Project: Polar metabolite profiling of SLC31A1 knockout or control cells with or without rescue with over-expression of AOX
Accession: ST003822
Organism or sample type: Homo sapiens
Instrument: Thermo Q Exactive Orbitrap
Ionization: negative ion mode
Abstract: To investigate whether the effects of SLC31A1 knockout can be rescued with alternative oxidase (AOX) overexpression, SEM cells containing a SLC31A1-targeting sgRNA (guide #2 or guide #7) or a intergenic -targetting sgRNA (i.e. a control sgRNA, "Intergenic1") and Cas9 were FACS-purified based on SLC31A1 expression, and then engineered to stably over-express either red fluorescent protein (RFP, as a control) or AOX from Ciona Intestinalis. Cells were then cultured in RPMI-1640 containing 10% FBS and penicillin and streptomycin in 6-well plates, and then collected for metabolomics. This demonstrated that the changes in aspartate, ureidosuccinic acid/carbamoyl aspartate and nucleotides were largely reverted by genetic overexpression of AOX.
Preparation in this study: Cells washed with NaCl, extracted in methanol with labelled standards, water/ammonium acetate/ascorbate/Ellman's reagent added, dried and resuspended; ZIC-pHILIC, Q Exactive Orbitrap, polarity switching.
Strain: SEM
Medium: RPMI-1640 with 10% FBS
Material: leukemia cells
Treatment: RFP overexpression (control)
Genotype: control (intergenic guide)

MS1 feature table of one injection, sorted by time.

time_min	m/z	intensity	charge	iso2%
10.28	387.042	1.2e5	-	-
10.28	87.045	1.2e5	-	-
10.28	129.039	1.0e5	-	-
10.28	527.070	9.8e4	1	-
10.28	112.004	9.6e4	-	-
10.28	376.998	9.5e4	-	-
10.31	407.084	6.2e5	1	-
10.31	355.016	1.6e5	-	-
10.31	387.058	1.1e5	-	-
10.31	150.002	8.4e4	-	-
10.31	197.912	7.6e4	-	-
10.34	395.028	1.2e6	-	-
10.34	377.018	8.1e5	1	-
10.34	362.006	4.4e5	-	-
10.34	394.032	2.4e5	-	-
10.34	369.032	2.4e5	-	-
10.34	410.103	2.1e5	-	-
10.34	389.074	1.5e5	-	-
10.34	178.008	1.2e5	-	-
10.34	118.030	8.6e4	-	-
10.34	284.042	7.8e4	-	-
10.34	408.972	7.3e4	-	-
10.36	463.074	1.3e5	-	-
10.36	304.992	1.2e5	-	-
10.36	157.051	1.0e5	-	-
10.36	185.119	9.6e4	-	-
10.36	155.035	8.1e4	-	-
10.36	183.103	7.4e4	-	-
10.36	144.030	7.1e4	-	-
10.39	78.959	4.1e5	-	-
10.39	333.060	3.8e5	-	-
10.39	322.046	2.0e5	-	-
10.39	197.996	1.8e5	-	-
10.39	154.003	1.4e5	-	-
10.39	350.037	1.3e5	-	-
10.39	233.031	1.1e5	-	-
10.39	382.551	8.8e4	-	-
10.39	231.015	8.2e4	-	-
10.39	349.041	7.9e4	-	-
10.41	261.949	5.0e5	-	-
10.41	424.048	9.0e4	-	-
10.41	127.004	1.5e6	-	-
10.41	319.012	6.5e5	1	-
10.41	187.025	1.8e5	-	-
10.41	243.063	1.8e5	-	-
10.41	396.032	1.6e5	-	-
10.41	350.026	1.5e5	-	-
10.41	318.016	1.5e5	-	-
10.41	356.063	1.4e5	-	-
10.41	333.028	1.4e5	-	-
10.41	421.063	1.3e5	1	-
10.41	481.065	1.1e5	-	-
10.41	116.983	1.0e5	-	-
10.41	247.027	1.0e5	-	-
10.41	329.052	9.3e4	-	-
10.41	509.060	9.1e4	-	-
10.41	426.983	7.9e4	-	-
10.41	275.022	7.6e4	-	-
10.41	198.060	7.3e4	-	-
10.44	349.023	1.2e6	-	-
10.44	303.036	7.5e5	-	-
10.44	88.988	7.4e5	-	-
10.44	461.058	6.9e5	1	-
10.44	295.068	5.6e5	1	-
10.44	273.073	4.4e5	-	-
10.44	348.026	4.2e5	-	-
10.44	345.059	3.8e5	-	-
10.44	71.014	3.7e5	-	-
10.44	431.084	3.5e5	-	-
10.44	361.023	2.9e5	1	-
10.44	259.046	2.4e5	-	-
10.44	376.021	2.3e5	-	-
10.44	279.036	2.2e5	-	-
10.44	507.044	1.6e5	1	-
10.44	321.028	1.4e5	-	-
10.44	305.033	1.4e5	-	-
10.44	213.041	1.3e5	-	-
10.44	259.023	1.3e5	-	-
10.44	279.073	1.2e5	-	-
10.44	437.076	1.2e5	-	-
10.44	365.018	1.1e5	-	-
10.44	174.041	1.0e5	-	-
10.44	120.999	9.5e4	-	-
10.44	365.037	9.4e4	-	-
10.44	195.030	9.2e4	-	-
10.44	241.036	9.1e4	-	-
10.44	199.025	9.0e4	-	-
10.44	360.027	8.7e4	-	-
10.44	208.986	8.6e4	-	-
10.44	451.052	7.8e4	-	-
10.44	479.049	7.8e4	-	-
10.44	108.992	7.6e4	-	-
10.44	194.947	7.3e4	-	-
10.46	521.115	2.1e5	-	-
10.46	197.977	1.8e5	-	-
10.46	257.031	1.6e5	-	-
10.46	465.091	1.5e5	-	-
10.46	153.989	1.2e5	-	-
10.46	133.009	1.1e5	-	-
10.46	159.030	1.1e5	-	-
10.46	143.035	9.6e4	-	-
10.46	271.046	8.7e4	-	-
10.46	197.913	8.5e4	-	-
10.46	365.054	7.7e4	-	-
10.46	424.083	7.3e4	-	-
10.49	169.014	1.5e5	-	-
10.49	239.078	1.4e5	-	-
10.49	395.064	1.1e5	-	-
10.49	221.060	8.0e4	-	-
10.51	379.069	2.2e5	-	-
10.51	257.982	1.3e5	-	-
10.51	392.016	1.1e6	-	-
10.51	161.046	8.1e5	-	-
10.51	394.016	5.4e5	1	-
10.51	391.089	3.4e5	-	-
10.51	537.054	3.2e5	1	-
10.51	168.991	2.6e5	-	-
10.51	181.060	1.5e5	-	-
10.51	222.062	1.5e5	-	-
10.51	539.070	1.3e5	-	-
10.51	493.064	1.2e5	-	-
10.51	304.039	1.1e5	-	-
10.51	324.066	1.0e5	-	-
10.51	326.974	1.0e5	-	-
10.51	215.033	9.7e4	-	-
10.51	357.047	8.1e4	-	-
10.51	536.059	7.5e4	-	-
10.51	599.111	7.5e4	-	-
10.51	580.107	7.5e4	-	-
10.54	579.104	1.9e5	-	-
10.54	249.062	1.9e5	-	-
10.54	426.042	1.5e5	-	-
10.54	277.038	1.3e5	-	-
10.54	531.084	1.1e5	-	-
10.54	174.013	9.2e4	-	-
10.54	521.059	8.4e4	-	-
10.54	135.945	7.5e4	-	-
10.54	179.035	7.5e4	-	-
10.54	198.062	7.4e4	-	-
10.56	127.004	1.2e6	-	-
10.56	149.009	2.4e5	-	-
10.56	134.987	2.2e5	-	-
10.56	135.044	2.0e5	-	-
10.56	248.049	1.0e5	-	-
10.56	262.057	1.0e5	-	-
10.56	272.041	9.9e4	-	-
10.56	129.092	9.4e4	-	-
10.56	237.025	9.2e4	-	-
10.56	198.005	8.4e4	-	-
10.56	123.056	7.6e4	-	-
10.56	565.106	7.1e4	-	-
10.56	328.938	7.0e4	-	-
10.59	117.019	1.4e6	-	-
10.59	135.024	1.1e6	-	-
10.59	135.022	5.5e5	-	-
10.59	135.073	4.2e5	-	-
10.59	207.005	3.1e5	-	-
10.59	459.001	1.8e5	-	-
10.59	139.004	1.1e5	-	-
10.59	424.055	1.0e5	-	-
10.59	445.054	8.5e4	-	-
10.59	536.960	8.3e4	-	-
10.59	156.996	8.2e4	-	-
10.61	466.090	9.9e4	-	-
10.61	89.024	1.4e6	-	-
10.61	456.993	9.0e5	-	-
10.61	134.988	7.7e5	-	-
10.61	228.997	6.0e5	-	-
10.61	207.024	3.2e5	-	-
10.61	438.982	2.8e5	-	-
10.61	467.085	2.6e5	-	-
10.61	171.103	2.2e5	-	-
10.61	135.046	2.0e5	-	-
10.61	477.070	2.0e5	-	-
10.61	386.016	1.2e5	-	-
10.61	306.052	1.2e5	-	-
10.61	206.936	1.2e5	-	-
10.61	165.067	1.2e5	-	-
10.61	422.794	1.0e5	-	-
10.61	105.758	9.5e4	-	-
10.61	634.048	8.9e4	-	-
10.61	417.043	8.6e4	-	-
10.61	336.058	8.6e4	-	-
10.61	242.176	8.4e4	-	-
10.61	153.946	7.5e4	-	-
10.61	602.989	7.1e4	-	-
10.63	423.071	2.4e5	-	-
10.64	88.988	1.3e6	-	-
10.64	261.025	7.6e5	1	-
10.64	247.046	5.7e5	-	-
10.64	157.012	4.2e5	-	-
10.64	273.025	3.9e5	1	-
10.64	422.993	3.3e5	-	-
10.64	195.051	2.7e5	-	-
10.64	452.993	2.3e5	1	-
10.64	197.009	2.0e5	-	-
10.64	317.052	1.8e5	-	-
10.64	146.025	1.5e5	-	-
10.64	121.041	1.4e5	-	-
10.64	343.032	1.1e5	-	-
10.64	154.996	1.1e5	-	-
10.64	84.009	1.1e5	-	-
10.64	233.155	9.8e4	-	-
10.64	201.004	9.8e4	-	-
10.64	182.997	9.6e4	-	-
10.64	439.074	9.5e4	-	-
10.64	287.041	8.9e4	-	-
10.64	288.918	7.4e4	-	-
10.66	209.019	7.8e5	-	-
10.66	72.993	3.4e5	-	-
10.66	534.969	1.8e5	-	-
10.66	126.020	1.4e5	-	-
10.66	74.001	1.3e5	-	-
10.66	647.007	8.6e4	-	-
10.66	497.057	7.9e4	-	-
10.69	311.063	8.9e5	-	-
10.69	351.038	6.7e5	-	-
10.69	279.053	3.8e5	-	-
10.69	365.085	3.2e5	-	-
10.69	416.041	3.0e5	-	-
10.69	135.038	2.9e5	-	-
10.69	136.040	2.5e5	-	-
10.69	153.019	1.6e5	-	-
10.69	218.039	1.4e5	-	-
10.69	332.063	1.3e5	-	-
10.69	289.033	1.2e5	-	-
10.69	198.061	8.9e4	-	-
10.69	648.010	8.6e4	-	-
10.69	123.056	8.6e4	-	-
10.71	350.042	1.7e5	-	-
10.71	457.996	1.3e5	-	-
10.71	422.795	7.3e4	-	-
10.71	422.088	7.0e4	-	-
10.72	135.037	4.9e5	-	-
10.72	134.989	4.8e5	-	-
10.72	307.048	4.2e5	-	-
10.72	282.021	2.6e5	-	-
10.72	312.066	1.9e5	-	-
10.72	293.176	9.6e4	-	-
10.72	423.255	9.2e4	-	-
10.72	102.020	8.5e4	-	-
10.72	571.091	8.4e4	-	-
10.72	156.996	7.8e4	-	-
10.72	114.056	7.5e4	-	-
10.74	88.988	1.3e6	-	-
10.74	362.042	5.5e5	-	-
10.74	291.036	2.3e5	-	-
10.74	364.072	1.5e5	-	-
10.74	208.047	1.2e5	-	-
10.74	129.092	1.1e5	-	-
10.74	352.042	1.1e5	-	-
10.74	181.992	9.7e4	-	-
10.74	143.035	7.4e4	-	-
10.77	363.069	9.7e5	-	-
10.77	527.958	2.9e5	-	-
10.77	72.993	2.7e5	-	-
10.77	283.265	2.1e5	-	-
10.77	317.016	1.8e5	-	-
10.77	735.985	1.2e5	-	-
10.77	101.061	1.2e5	-	-
10.77	445.063	9.9e4	-	-
10.77	165.067	9.2e4	-	-
10.77	138.002	9.0e4	-	-
10.77	142.015	8.8e4	-	-
10.77	157.051	8.7e4	-	-
10.77	149.046	8.7e4	-	-
10.77	395.018	8.4e4	-	-
10.77	338.074	7.5e4	-	-
10.77	439.025	7.5e4	-	-
10.79	78.959	3.3e5	-	-
10.79	263.476	3.2e5	-	-
10.79	104.035	1.9e5	-	-
10.79	567.055	1.2e5	-	-
10.79	213.008	1.1e5	-	-
10.79	171.067	1.0e5	-	-
10.79	172.025	9.3e4	-	-
10.79	130.015	8.0e4	-	-
10.82	403.999	6.4e5	-	-
10.82	134.989	4.0e5	-	-
10.82	323.029	2.3e5	-	-
10.82	176.020	1.8e5	-	-
10.82	197.977	1.8e5	-	-
10.82	633.002	1.7e5	-	-
10.82	439.092	1.6e5	-	-
10.82	134.047	1.4e5	-	-
10.82	227.202	1.3e5	-	-
10.82	365.074	9.3e4	-	-
10.82	153.946	8.1e4	-	-
10.82	134.018	7.7e4	-	-
10.82	528.960	7.7e4	-	-
10.82	189.052	7.2e4	-	-
10.84	291.084	2.2e5	1	-
10.84	405.000	2.1e5	-	-
10.84	120.999	1.4e5	-	-
10.84	189.021	1.4e5	-	-
10.84	254.991	1.2e5	-	-
10.84	229.036	1.1e5	-	-
10.84	129.031	1.1e5	-	-
10.84	527.069	9.1e4	-	-
10.84	611.021	8.5e4	-	-
10.84	185.118	7.7e4	-	-
10.87	381.069	1.5e5	-	-
10.87	177.041	1.0e5	-	-
10.87	112.004	1.0e5	-	-
10.87	84.009	1.0e5	-	-
10.87	381.038	8.1e4	-	-
10.87	128.007	7.5e4	-	-
10.87	223.029	7.1e4	-	-
10.89	309.047	8.9e5	1	-
10.89	380.065	8.4e5	-	-
10.89	378.037	8.4e5	-	-
10.89	461.058	5.9e5	1	-
10.89	379.069	2.1e5	-	-
10.89	395.028	1.5e5	-	-
10.89	221.031	1.4e5	-	-
10.89	249.025	1.3e5	-	-
10.89	146.025	1.3e5	-	-
10.89	135.038	1.3e5	-	-
10.89	310.989	1.2e5	-	-
10.89	458.903	1.2e5	-	-
10.89	234.062	1.0e5	-	-
10.89	150.002	1.0e5	-	-
10.89	320.063	9.5e4	-	-
10.89	166.055	8.0e4	-	-
10.92	335.075	3.3e5	-	-
10.92	329.052	1.2e5	-	-
10.92	539.126	1.2e5	-	-
10.92	161.036	1.1e5	-	-
10.92	289.116	1.0e5	-	-
10.92	319.045	9.9e4	-	-
10.92	172.026	9.4e4	-	-
10.92	390.037	7.7e4	-	-
10.94	362.051	3.9e5	-	-
10.94	257.982	6.3e5	-	-
10.94	132.030	5.9e5	-	-
10.94	175.036	4.4e5	-	-
10.94	391.033	3.2e5	1	-
10.94	241.012	3.1e5	-	-
10.94	381.049	2.7e5	-	-
10.94	197.995	2.3e5	-	-
10.94	164.057	1.5e5	-	-
10.94	157.087	1.5e5	-	-
10.94	114.020	1.4e5	-	-
10.94	138.986	1.3e5	-	-
10.94	259.985	1.2e5	-	-
10.94	169.014	1.2e5	-	-
10.94	198.061	1.1e5	-	-
10.94	602.988	1.0e5	-	-
10.94	519.101	8.6e4	-	-
10.94	503.055	7.9e4	-	-
10.97	281.052	3.1e5	-	-
10.97	263.041	2.8e5	-	-
10.97	299.042	2.0e5	-	-
10.97	357.047	1.9e5	-	-
10.97	268.039	9.4e4	-	-
10.97	180.060	9.3e4	-	-
10.97	185.112	9.1e4	-	-
10.97	201.052	8.9e4	-	-
10.97	154.088	8.1e4	-	-
10.97	570.074	7.1e4	-	-
10.97	476.074	7.0e4	-	-
10.99	134.988	2.7e5	-	-
10.99	335.063	1.6e5	-	-
10.99	452.077	1.4e5	-	-
10.99	355.052	1.1e5	-	-
10.99	135.945	1.1e5	-	-
10.99	435.115	8.9e4	-	-
10.99	164.035	8.0e4	-	-
10.99	276.045	7.7e4	-	-
11.02	451.074	7.8e5	-	-
11.02	135.074	1.1e5	-	-
11.05	117.019	8.1e5	-	-
11.05	87.009	6.5e5	-	-
11.05	505.084	2.2e5	-	-
11.05	479.105	2.0e5	-	-
11.05	477.070	1.9e5	-	-
11.05	417.069	1.7e5	-	-
11.05	154.996	1.4e5	-	-
11.05	363.057	9.9e4	-	-
11.05	207.005	7.5e4	-	-
11.05	419.085	7.5e4	-	-
11.05	112.004	7.1e4	-	-
11.07	367.053	2.0e5	-	-
11.07	334.011	1.3e6	-	-
11.07	135.025	4.7e5	-	-
11.07	557.083	2.0e5	1	-
11.07	154.004	1.6e5	-	-
11.07	206.031	1.5e5	-	-
11.07	119.035	1.0e5	-	-
11.07	201.004	1.0e5	-	-
11.07	237.025	9.6e4	-	-
11.07	177.041	8.6e4	-	-
11.07	239.060	8.0e4	-	-
11.07	127.040	7.3e4	-	-
11.07	304.087	7.0e4	-	-
11.10	120.002	6.3e5	-	-
11.10	303.084	4.1e5	-	-
11.10	72.993	3.5e5	-	-
11.10	197.996	2.4e5	-	-
11.10	433.063	1.9e5	-	-
